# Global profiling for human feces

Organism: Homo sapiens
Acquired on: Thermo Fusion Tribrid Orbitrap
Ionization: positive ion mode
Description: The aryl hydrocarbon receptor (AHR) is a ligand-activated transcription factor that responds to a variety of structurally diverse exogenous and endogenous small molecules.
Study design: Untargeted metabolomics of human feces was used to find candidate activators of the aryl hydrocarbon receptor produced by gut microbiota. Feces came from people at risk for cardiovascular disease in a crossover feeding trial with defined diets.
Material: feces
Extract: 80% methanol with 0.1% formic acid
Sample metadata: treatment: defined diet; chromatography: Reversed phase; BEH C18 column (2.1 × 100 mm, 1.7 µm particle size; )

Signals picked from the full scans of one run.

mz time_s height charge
193.122 390 5.2e5 -
225.123 390 4.9e5 1
363.728 390 4.9e5 2
289.155 390 3.0e5 -
372.241 390 1.6e5 -
297.144 390 1.6e5 -
251.128 390 8.8e4 -
358.270 390 8.2e4 -
321.181 392 8.7e5 1
347.158 392 3.4e5 -
191.070 392 1.9e5 -
355.186 392 1.6e5 -
152.107 392 1.4e5 -
258.170 392 9.5e4 -
273.160 393 2.2e5 -
245.186 393 1.4e5 -
339.181 393 9.4e4 -
275.175 393 7.8e4 -
299.128 394 8.5e5 -
133.065 394 5.6e5 -
355.220 394 5.2e5 -
205.086 394 4.4e5 -
317.138 394 3.7e5 -
178.046 394 3.5e5 -
692.407 394 1.9e5 -
187.075 394 1.4e5 -
316.180 394 1.1e5 -
279.086 394 7.8e4 -
648.381 394 7.7e4 -
295.096 395 4.5e5 1
348.144 395 2.6e5 1
313.107 396 5.8e5 1
249.091 396 3.1e5 -
301.249 396 1.2e5 -
292.174 396 1.2e5 -
424.048 396 8.7e4 -
299.091 396 7.1e4 -
147.044 398 1.2e6 -
251.070 398 7.1e5 1
265.086 398 6.9e5 1
237.091 398 3.6e5 -
515.298 398 3.4e5 1
302.102 398 2.5e5 -
223.075 398 2.0e5 -
204.541 398 1.7e5 -
269.081 398 1.7e5 -
225.091 398 1.1e5 -
189.055 398 9.3e4 -
435.251 398 7.4e4 -
337.176 399 4.5e5 1
267.101 399 8.8e4 -
186.113 400 5.4e5 -
378.238 400 1.1e5 -
443.765 400 9.3e4 -
625.323 400 7.7e4 -
347.185 401 3.6e5 -
329.175 401 3.3e5 -
317.150 401 1.1e5 -
330.134 401 1.0e5 -
377.228 402 1.4e6 2
385.741 402 1.2e6 2
326.709 402 1.0e6 2
394.254 402 4.8e5 2
652.412 402 3.1e5 -
335.222 402 2.5e5 -
253.118 402 1.7e5 -
367.081 402 1.6e5 -
229.144 402 1.5e5 -
345.181 402 1.5e5 -
335.160 402 1.1e5 -
311.164 402 8.6e4 -
133.086 402 7.6e4 -
166.123 404 2.2e5 -
254.102 404 1.8e5 -
390.733 404 1.8e5 -
327.170 404 1.6e5 -
358.686 404 1.4e5 -
331.129 404 8.8e4 -
241.170 404 7.4e4 -
190.050 405 2.9e5 -
243.088 405 2.4e5 -
358.270 405 8.0e4 -
223.097 405 7.2e4 -
239.128 405 7.1e4 -
304.118 406 6.1e5 1
321.145 406 3.8e5 -
285.123 406 3.5e5 -
339.191 406 2.2e5 -
388.187 406 1.5e5 -
271.144 406 1.4e5 -
149.045 406 1.1e5 -
325.223 406 1.1e5 -
258.170 406 7.6e4 -
377.233 407 1.3e6 -
91.054 407 9.9e5 -
371.198 407 3.7e5 -
319.165 407 1.5e5 -
207.138 407 1.4e5 -
176.071 408 1.4e6 1
130.065 408 9.5e5 -
338.193 408 4.4e5 2
237.185 408 3.4e5 -
346.707 408 2.9e5 -
271.154 408 2.4e5 -
279.170 408 2.4e5 -
465.778 408 1.8e5 2
289.164 408 1.6e5 -
457.264 408 1.6e5 2
253.143 408 1.5e5 -
474.291 408 1.4e5 -
225.149 408 1.3e5 -
235.133 408 1.2e5 -
269.150 408 8.5e4 -
297.145 408 7.6e4 -
276.123 408 7.5e4 -
252.159 409 3.1e5 -
249.112 409 7.5e4 -
289.107 409 7.0e4 -
475.255 411 5.9e5 1
134.547 411 3.0e5 -
284.058 411 2.9e5 -
208.086 411 2.6e5 -
190.086 411 1.9e5 -
415.164 411 1.7e5 -
238.131 411 1.6e5 -
268.086 411 7.3e4 -
97.101 412 1.2e6 -
107.086 412 9.2e5 -
189.112 412 8.4e5 -
153.091 412 6.1e5 -
135.081 412 5.6e5 -
267.102 412 4.5e5 1
353.099 412 4.4e5 -
143.107 412 4.0e5 -
79.054 412 3.3e5 -
331.118 412 3.1e5 -
83.086 412 2.8e5 -
285.112 412 2.2e5 -
143.552 412 2.0e5 -
301.118 412 1.2e5 -
194.041 412 1.1e5 -
180.033 412 1.1e5 -
196.133 412 9.9e4 -
369.073 412 8.2e4 -
281.117 413 6.7e5 1
358.186 413 4.8e5 1
185.036 413 3.0e5 2
334.165 413 2.8e5 -
299.128 413 1.0e5 -
385.037 413 1.0e5 -
181.105 413 8.0e4 -
323.196 413 7.4e4 -
407.754 414 1.0e6 2
399.241 414 9.3e5 2
416.267 414 5.1e5 2
259.160 414 4.4e5 2
438.202 414 1.7e5 -
246.170 414 1.6e5 -
239.139 414 1.1e5 -
337.139 414 1.0e5 -
333.206 414 9.5e4 -
315.196 414 9.1e4 -
345.108 414 8.9e4 -
357.236 415 6.1e5 2
517.314 415 2.3e5 -
412.746 415 2.1e5 -
293.081 415 1.8e5 -
273.160 415 1.7e5 -
283.097 415 1.6e5 -
421.259 415 1.5e5 -
162.091 415 1.4e5 -
306.134 415 1.2e5 -
249.076 415 7.7e4 -
253.180 415 7.1e4 -
293.150 415 7.1e4 -
209.081 417 1.2e6 1
311.160 417 2.7e5 -
311.091 417 2.6e5 -
459.199 417 1.6e5 -
144.081 417 1.4e5 -
317.102 417 1.3e5 -
299.091 417 1.3e5 -
265.086 417 8.0e4 -
251.070 417 7.8e4 -
331.163 418 2.8e5 -
487.791 418 2.5e5 2
479.278 418 2.2e5 -
349.201 418 2.0e5 -
331.191 418 1.8e5 -
247.133 418 7.9e4 -
89.060 418 7.5e4 -
265.143 418 7.5e4 -
233.154 419 2.4e5 -
401.724 419 2.3e5 -
393.211 419 1.7e5 -
263.128 419 8.3e4 -
219.113 419 7.1e4 -
302.102 420 5.7e5 -
136.039 420 3.4e5 -
282.145 420 1.8e5 -
